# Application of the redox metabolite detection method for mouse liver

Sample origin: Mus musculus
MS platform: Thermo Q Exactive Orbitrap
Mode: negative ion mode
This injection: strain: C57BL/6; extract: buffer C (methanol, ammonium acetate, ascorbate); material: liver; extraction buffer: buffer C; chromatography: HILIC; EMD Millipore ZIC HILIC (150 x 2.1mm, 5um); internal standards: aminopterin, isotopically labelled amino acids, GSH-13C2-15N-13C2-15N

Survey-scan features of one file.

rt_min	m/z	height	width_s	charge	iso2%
0.16	294.831	2.9e5	3	-	-
0.16	216.854	2.7e5	6	-	-
0.28	121.030	3.3e5	11	-	-
0.28	294.831	2.0e5	3	-	-
0.33	115.076	3.6e5	8	-	-
0.46	89.024	3.1e5	20	-	-
0.48	94.981	2.5e6	32	-	-
0.56	89.024	2.8e5	17	-	-
0.66	121.030	3.5e5	17	-	-
0.91	94.981	2.5e6	12	1	-
0.91	89.024	2.7e5	17	-	-
1.11	116.929	8.5e5	41	-	-
1.14	89.024	2.9e5	96	-	-
1.19	115.076	3.5e5	14	-	-
1.36	115.076	3.6e5	11	-	-
1.44	91.022	8.7e5	33	-	-
1.46	115.076	3.7e5	6	-	-
1.74	865.508	5.9e5	9	1	26
1.74	819.522	5.5e5	9	1	27
1.74	817.507	3.8e5	9	1	-
1.74	773.538	3.1e5	9	1	-
1.74	771.523	2.9e5	9	1	-
1.76	465.305	3.3e5	7	1	5
1.76	885.555	1.4e6	9	1	18
1.76	857.524	7.1e5	9	1	28
1.76	747.521	7.0e5	9	1	12
1.76	834.532	5.0e5	9	1	20
1.76	810.533	4.9e5	10	1	19
1.76	745.506	3.9e5	9	1	-
1.76	806.502	3.5e5	9	1	-
1.76	883.539	3.3e5	9	1	-
1.76	782.503	2.8e5	10	1	16
1.78	627.502	2.9e5	9	1	15
1.79	833.522	2.0e5	9	-	-
1.81	762.513	1.3e6	19	-	-
1.81	788.526	2.8e5	16	1	-
1.81	765.532	2.6e5	16	-	-
1.81	312.172	2.2e5	12	-	-
1.81	309.174	2.1e5	12	1	-
1.84	265.148	1.1e6	12	1	5
1.84	298.943	9.5e5	7	1	5
1.84	297.153	3.4e5	12	1	-
1.84	892.576	2.4e5	18	1	-
1.84	817.547	2.1e5	19	-	-
1.86	327.233	6.8e5	10	1	4
1.86	281.249	3.9e6	15	1	2
1.86	866.561	2.2e6	19	1	29
1.86	283.264	1.4e6	16	1	2
1.86	738.511	5.9e5	18	1	24
1.86	764.527	5.3e5	19	-	-
1.86	894.591	2.0e5	25	1	-
1.89	255.233	7.8e6	13	1	1
1.89	818.560	3.8e6	28	1	-
1.89	279.233	2.2e6	12	1	-
1.89	842.561	2.1e6	21	1	-
1.89	763.517	6.1e5	19	-	-
1.89	846.592	6.0e5	43	1	-
1.89	303.233	5.4e5	10	1	3
1.89	816.544	5.1e5	18	-	-
1.89	766.544	4.4e5	25	1	14
1.89	870.592	4.3e5	36	1	20
1.89	840.546	3.4e5	18	-	-
1.89	792.544	2.6e5	28	1	-
1.89	277.217	2.0e5	10	1	-
1.91	301.217	2.4e5	11	1	-
1.91	253.217	1.3e6	14	1	4
1.91	374.245	1.1e6	11	1	3
1.94	265.157	2.1e5	9	1	-
1.96	373.260	2.6e5	9	1	-
2.01	599.321	9.9e5	15	1	6
2.01	619.291	8.0e5	12	1	-
2.01	524.278	3.6e5	14	1	5
2.01	385.224	2.0e5	9	1	-
2.04	628.328	2.4e5	16	1	-
2.04	481.313	2.0e5	18	1	-
2.06	500.278	3.7e5	13	1	-
2.06	571.290	2.5e5	12	1	-
2.08	478.294	5.6e5	16	1	-
2.09	584.358	1.9e6	18	-	-
2.09	91.022	9.4e5	25	-	-
2.09	201.023	7.7e5	9	1	5
2.09	480.310	7.1e5	18	-	-
2.09	121.030	3.5e5	51	-	-
2.11	498.290	1.9e6	12	-	-
2.11	230.997	1.8e6	9	1	5
2.11	580.327	1.0e6	15	-	-
2.11	582.343	8.6e5	18	1	-
2.11	604.326	3.7e5	15	1	-
2.11	453.282	2.9e5	15	-	-
2.11	321.044	1.4e6	9	1	5
2.11	135.971	6.4e5	4	-	-
2.14	556.327	6.3e6	16	1	-
2.14	171.139	1.5e6	15	1	-
2.14	409.237	1.3e6	16	1	5
2.14	452.279	1.3e6	16	-	-
2.14	512.269	6.6e5	15	1	-
2.14	585.361	5.9e5	18	1	-
2.14	499.293	5.4e5	12	1	-
2.14	435.252	3.7e5	18	1	-
2.14	437.268	3.7e5	18	-	-
2.14	581.330	2.9e5	16	-	-
2.19	558.333	3.3e5	16	1	-
2.19	412.117	2.2e5	10	1	29
2.21	115.076	3.7e5	40	-	-
2.23	129.092	2.7e5	86	-	-
2.25	361.202	3.4e5	9	1	-
2.26	135.971	7.5e5	16	-	-
2.28	514.284	2.7e6	12	1	4
2.28	187.007	5.1e5	9	1	-
2.28	207.058	2.8e5	12	1	30
2.28	76.970	2.6e5	97	-	-
2.30	398.102	2.6e5	9	1	29
2.31	153.019	2.9e5	9	-	-
2.36	94.981	2.7e6	111	-	-
2.38	207.012	2.0e5	9	1	-
2.43	115.076	1.8e6	7	1	-
2.43	172.098	1.7e6	7	1	-
2.43	428.112	8.2e5	5	1	31
2.43	254.698	5.9e5	6	-	-
2.43	309.102	4.2e5	4	1	6
2.45	414.097	2.8e5	4	1	36
2.46	202.109	7.4e5	6	1	-
2.46	236.093	4.8e5	4	1	-
2.46	206.082	4.2e5	7	1	-
2.46	149.061	3.8e5	7	1	-
2.46	237.124	3.4e5	28	1	-
2.46	344.036	2.0e5	6	2	-
2.53	172.991	1.8e6	9	1	5
2.61	91.022	8.9e5	16	-	-
2.63	145.077	2.1e5	21	-	-
2.73	158.082	5.0e5	19	1	-
2.81	91.022	8.9e5	7	-	-
2.85	121.030	3.6e5	22	-	-
2.88	188.986	7.7e5	13	1	5
2.88	246.992	3.5e5	10	1	5
2.93	76.970	2.6e5	30	-	-
2.95	188.093	1.9e5	19	-	-
2.98	190.054	2.5e5	16	1	-
3.03	121.030	5.6e5	19	1	-
3.05	94.981	2.7e6	9	-	-
3.08	117.056	2.9e5	7	-	-
3.18	117.056	3.9e5	10	-	-
3.20	121.041	2.1e6	13	1	1
3.20	134.047	5.4e5	6	-	-
3.23	87.045	2.2e5	186	-	-
3.25	116.929	3.1e5	9	-	-
3.25	327.072	2.6e5	16	1	-
3.28	144.067	1.6e6	16	1	-
3.33	91.022	8.7e5	30	-	-
3.33	87.045	8.2e5	9	-	-
3.33	115.076	3.8e5	21	-	-
3.33	121.030	3.5e5	9	-	-
3.35	94.981	2.6e6	16	-	-
3.35	248.079	2.6e5	16	1	-
3.38	134.047	1.4e6	14	1	-
3.38	135.971	1.1e6	76	1	-
3.40	116.929	3.8e5	15	-	-
3.40	183.066	3.0e5	15	1	-
3.40	76.970	2.5e5	29	-	-
3.43	121.029	3.3e5	5	-	-
3.48	194.906	2.7e5	27	-	-
3.53	121.030	3.1e5	6	-	-
3.53	89.024	2.7e5	50	-	-
3.53	137.036	2.7e5	18	1	-
3.60	94.981	2.9e6	17	-	-
3.63	116.929	2.9e5	41	-	-
3.63	100.986	2.3e5	20	-	-
3.71	129.019	3.6e5	30	-	-
3.73	115.076	3.7e5	12	-	-
3.76	100.986	2.1e5	8	-	-
3.81	91.022	8.7e5	18	-	-
3.81	103.040	3.8e5	6	-	-
3.81	76.970	2.8e5	18	-	-
3.83	87.045	3.0e5	11	-	-
3.88	129.019	5.2e5	11	-	-
3.91	94.981	3.0e6	27	1	-
3.93	121.029	3.2e5	11	-	-
3.98	100.986	2.4e5	17	-	-
4.01	103.040	9.3e5	12	1	-
4.03	134.047	4.8e5	9	-	-
4.06	91.022	8.7e5	29	-	-
4.06	115.076	3.8e5	12	-	-
4.11	134.047	5.2e5	20	1	-
4.11	160.062	2.2e5	23	-	-
4.18	121.029	3.6e5	14	-	-
4.26	100.986	2.1e5	6	-	-
4.33	218.103	6.4e5	23	-	-
4.33	89.024	4.2e5	24	-	-
4.33	76.970	2.7e5	33	-	-
4.33	117.019	2.4e5	42	-	-
4.33	73.029	2.3e5	29	-	-
4.36	121.030	3.2e5	8	-	-
4.46	135.971	1.1e6	63	-	-
4.46	166.018	8.4e5	8	-	-
4.46	134.047	4.1e5	14	-	-
4.54	94.981	3.1e6	36	-	-
4.59	121.030	3.2e5	8	-	-
4.59	197.032	3.0e5	86	-	-
4.64	166.018	1.2e6	14	1	-
4.64	111.020	8.8e5	6	-	-
4.66	181.051	4.9e5	24	1	-
4.66	100.986	2.4e5	39	-	-
4.69	129.019	8.6e5	29	-	-
4.76	103.040	1.1e6	6	-	-
4.81	135.971	1.2e6	23	1	-
4.81	95.980	2.0e5	115	-	-
4.86	89.024	1.6e6	6	-	-
4.89	91.022	8.8e5	32	-	-
4.89	76.970	3.1e5	56	-	-
4.91	111.020	6.5e6	21	1	-
4.91	164.072	3.0e6	21	1	-
4.91	243.062	1.3e6	20	1	-
4.91	265.044	7.3e5	21	1	-
4.91	121.029	3.5e5	51	-	-
4.91	408.142	3.1e5	17	-	-
4.91	305.037	2.8e5	23	-	-
4.93	487.132	4.1e5	15	1	5
4.93	279.039	3.8e5	21	-	-
4.94	89.024	8.4e6	6	-	-
4.94	174.099	2.1e5	21	-	-
4.96	94.981	3.2e6	56	-	-
4.96	103.040	1.5e6	15	1	-
4.96	250.039	8.1e5	21	1	4
4.96	306.058	7.3e5	23	-	-
5.01	89.024	3.7e7	6	-	-
5.04	89.021	2.4e5	6	-	-
5.04	89.021	1.9e5	17	-	-
5.06	129.019	6.3e5	5	-	-
5.09	91.022	8.3e5	32	-	-
5.11	115.076	4.0e5	68	-	-
5.14	89.024	8.5e7	14	-	-
5.16	129.019	6.3e5	10	-	-
5.16	100.986	2.7e5	135	-	-
5.19	111.020	1.1e6	7	-	-
5.24	91.040	4.3e5	21	-	-
5.26	135.031	2.2e6	21	1	-
5.29	157.013	4.2e5	21	-	-
5.31	89.024	9.2e7	10	1	1
5.34	129.019	6.2e5	6	-	-
5.34	87.009	2.7e5	32	-	-
5.36	130.087	2.1e6	6	-	-
5.39	147.030	4.3e5	23	-	-
5.41	194.046	2.2e5	33	-	-
5.44	89.024	7.8e7	9	-	-
5.44	187.042	1.4e7	29	1	1
5.44	186.046	3.4e6	29	1	28
5.49	221.012	1.6e6	3	1	4
5.49	89.022	3.0e5	6	-	-
5.54	193.072	3.9e5	21	1	-
5.54	89.028	3.1e5	17	-	-
5.59	89.024	2.5e7	6	1	-
5.59	130.087	4.8e6	21	1	-
5.61	129.019	6.9e5	17	-	-
5.64	143.108	8.2e5	247	-	-
5.71	89.024	9.8e6	11	-	-
5.71	128.035	3.1e5	41	-	-
5.74	254.015	4.9e5	54	-	-
5.76	115.076	3.8e5	11	-	-
5.79	128.035	4.7e5	4	-	-
5.84	186.046	2.7e5	6	-	-
5.89	217.083	1.0e6	9	1	-
5.89	196.073	6.4e5	10	1	-
5.89	121.029	3.6e5	28	-	-
5.91	408.091	2.8e5	7	1	7
5.91	115.076	4.1e5	9	-	-
5.91	203.542	2.0e5	12	-	-
5.93	557.138	2.0e5	18	1	6
5.94	128.035	1.9e6	10	1	-
5.94	535.154	3.1e5	13	-	-
5.96	267.073	1.2e7	17	1	-
5.96	135.031	4.1e6	16	1	-
5.96	289.055	5.6e5	23	1	-
5.96	320.063	3.4e5	9	-	-
5.96	99.009	2.3e5	15	-	-
5.96	204.087	1.9e5	24	-	-
5.98	302.052	3.0e5	9	-	-
5.99	357.089	2.1e5	15	1	-
6.06	85.030	3.1e5	34	-	-
6.09	112.988	2.8e5	39	-	-
6.11	173.009	1.8e6	25	1	1
6.11	142.999	8.9e5	25	-	-
6.11	347.026	7.8e5	19	-	-
6.11	116.072	5.8e5	18	1	-
6.11	111.009	4.6e5	49	-	-
6.11	99.009	2.9e5	7	-	-
6.14	129.019	2.4e6	22	-	-
6.14	178.072	2.8e5	19	-	-
6.16	124.991	1.2e6	7	-	-
6.16	190.036	3.2e5	37	-	-
6.16	379.100	2.7e5	12	1	3
6.16	145.014	2.2e5	34	-	-
6.19	148.044	3.3e5	15	-	-
6.21	187.073	3.2e6	16	1	1
6.24	203.083	9.4e5	19	-	-
6.26	129.019	2.2e6	8	-	-
6.29	146.046	3.1e5	18	-	-
6.29	226.996	2.9e5	33	1	38
6.29	101.024	2.1e5	30	-	-
6.34	91.022	8.1e5	18	-	-
6.34	189.041	3.7e5	17	-	-
6.41	99.009	2.5e5	12	-	-
6.49	91.022	8.4e5	9	1	-
6.49	417.572	3.3e5	21	-	-
6.51	254.698	3.5e5	21	3	-
6.54	155.046	4.6e5	18	-	-
6.56	85.030	2.8e5	36	-	-
6.59	115.076	3.4e5	9	-	-
6.59	130.023	2.2e5	32	-	-
6.69	191.020	4.8e6	24	1	2
6.69	129.019	4.1e6	32	-	-
6.69	94.981	2.7e6	15	-	-
6.69	163.061	3.7e5	21	1	-
6.69	76.970	2.5e5	21	-	-
6.71	394.965	2.9e5	3	-	-
6.79	325.042	2.8e5	15	1	-
6.81	213.001	2.1e5	27	1	-
6.84	151.026	9.1e6	20	1	-
6.94	115.076	3.7e5	27	-	-
6.97	91.022	8.6e5	26	-	-
6.99	121.030	3.2e5	15	-	-
7.09	116.072	1.8e6	20	1	-
7.12	89.024	1.5e6	17	-	-
7.12	105.019	3.7e5	8	-	-
7.14	135.971	1.3e6	66	1	-
7.14	394.965	3.1e5	3	-	-
7.19	172.958	2.0e5	57	-	-
7.22	391.572	5.5e5	14	2	-
7.24	784.155	5.3e5	17	1	9
7.27	94.981	2.7e6	15	-	-
7.34	105.019	8.7e5	14	-	-
7.34	206.031	6.3e5	23	-	-
7.37	115.076	3.3e5	6	-	-
7.42	114.056	8.0e5	20	1	-
7.44	94.981	2.6e6	12	-	-
7.44	91.022	8.4e5	20	-	-
7.47	115.076	3.5e5	8	-	-
7.49	283.068	2.8e6	18	1	1
7.49	180.067	1.0e6	18	1	-
7.49	151.061	3.6e5	18	1	-
7.49	305.050	2.7e5	18	1	-
7.54	91.022	8.2e5	11	-	-
7.57	135.030	4.6e5	12	-	-
7.62	270.946	4.4e5	18	1	92
7.64	129.019	8.8e5	30	-	-
7.64	130.015	2.3e5	27	-	-
7.67	135.030	5.6e5	9	-	-
7.67	394.965	3.2e5	4	1	7
7.74	189.003	2.3e5	21	-	-
7.82	91.022	8.8e5	8	-	-
7.85	167.021	8.5e6	20	1	1
7.85	331.053	1.4e6	15	1	2
7.85	335.050	8.9e5	17	1	-
7.85	353.035	2.2e5	16	-	-
7.87	163.025	7.6e6	23	-	-
7.87	103.004	2.1e6	23	1	-
7.90	355.052	3.8e5	23	-	-
7.92	164.028	4.1e5	23	-	-
7.92	96.970	3.0e5	15	-	-
7.95	403.556	7.8e5	12	2	-
7.95	254.698	5.9e5	14	3	-
7.95	307.048	4.3e5	10	1	-
7.95	808.123	4.3e5	14	1	10
7.97	121.029	3.3e5	20	-	-
7.97	333.069	2.3e5	12	-	-
8.02	165.040	5.5e6	17	1	-
8.02	279.053	4.5e5	12	1	-
8.02	132.868	2.7e5	18	-	-
8.02	309.063	2.7e5	10	1	20
8.02	208.986	2.5e5	32	-	-
8.02	335.042	2.4e5	3	-	-
8.02	197.808	2.2e5	20	-	-
8.02	327.057	2.0e5	18	-	-
8.05	135.030	8.1e6	18	1	1
8.05	226.996	2.2e6	35	1	34
8.05	383.115	1.4e6	15	1	4
8.05	146.018	3.7e5	8	-	-
8.05	96.970	3.6e5	8	-	-
8.07	115.076	3.5e5	30	-	-
8.07	99.009	2.9e5	39	-	-
8.12	145.014	7.6e6	21	1	1
8.12	245.043	1.8e6	14	1	-
8.12	115.004	2.7e5	24	-	-
8.20	285.536	4.2e5	12	-	-
8.20	157.037	2.4e5	21	-	-
8.22	572.081	1.6e6	12	1	-
8.22	437.026	2.0e5	12	-	-
8.25	134.047	2.2e5	17	-	-
8.32	348.087	8.9e5	12	1	2
8.32	173.540	2.3e5	12	-	-
8.35	181.072	4.6e5	17	-	-
8.40	254.015	3.5e5	15	1	-
8.40	320.092	3.2e5	14	1	5
8.42	142.999	4.8e5	21	-	-
8.42	174.041	3.5e5	18	1	-
8.47	129.019	1.6e6	21	-	-
8.47	101.024	6.1e5	9	-	-
8.47	99.009	3.1e5	6	-	-
8.50	135.971	1.4e6	12	-	-
8.50	135.030	9.5e5	18	-	-
8.50	394.966	2.2e5	6	1	7
